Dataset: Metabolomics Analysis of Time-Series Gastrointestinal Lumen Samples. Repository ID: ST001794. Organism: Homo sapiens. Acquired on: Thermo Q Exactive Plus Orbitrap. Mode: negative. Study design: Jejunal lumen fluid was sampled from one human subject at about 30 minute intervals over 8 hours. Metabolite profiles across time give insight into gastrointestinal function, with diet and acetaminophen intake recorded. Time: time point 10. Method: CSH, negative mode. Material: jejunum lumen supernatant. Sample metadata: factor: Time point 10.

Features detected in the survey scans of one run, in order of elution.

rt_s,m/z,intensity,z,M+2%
170,141.000,9.3e5,-,-
170,325.183,3.9e5,-,-
171,212.133,1.1e6,-,-
171,402.277,3.0e5,-,-
171,254.960,6.1e5,-,-
171,214.080,9.2e5,-,-
172,365.235,9.8e5,-,-
172,337.234,4.1e5,-,-
172,367.231,5.1e5,-,-
172,358.149,4.8e5,-,-
172,155.000,3.9e5,-,-
173,377.235,4.4e5,-,-
173,295.263,4.0e5,-,-
173,379.231,3.3e5,-,-
173,242.175,8.0e5,-,-
174,212.055,3.7e5,-,-
174,212.926,2.3e5,-,-
174,303.232,1.2e5,-,-
174,211.226,2.0e5,-,-
174,116.927,1.4e5,-,-
175,114.935,1.3e5,-,-
175,239.058,1.2e5,-,-
175,156.942,2.6e5,-,-
175,155.945,2.6e5,-,-
175,292.890,2.6e5,-,-
175,481.329,2.4e5,-,-
175,142.977,1.5e5,-,-
175,355.321,1.4e5,-,-
175,358.945,1.2e5,-,-
175,335.076,2.4e5,-,-
175,445.220,2.0e5,-,-
175,726.530,1.4e5,-,-
175,297.152,1.1e5,-,-
176,174.952,8.3e5,-,-
176,280.235,1.4e5,-,-
176,223.019,1.4e5,-,-
176,176.948,3.3e5,-,-
176,232.978,2.9e5,-,-
176,467.318,1.1e5,-,-
177,605.404,1.1e6,1,-
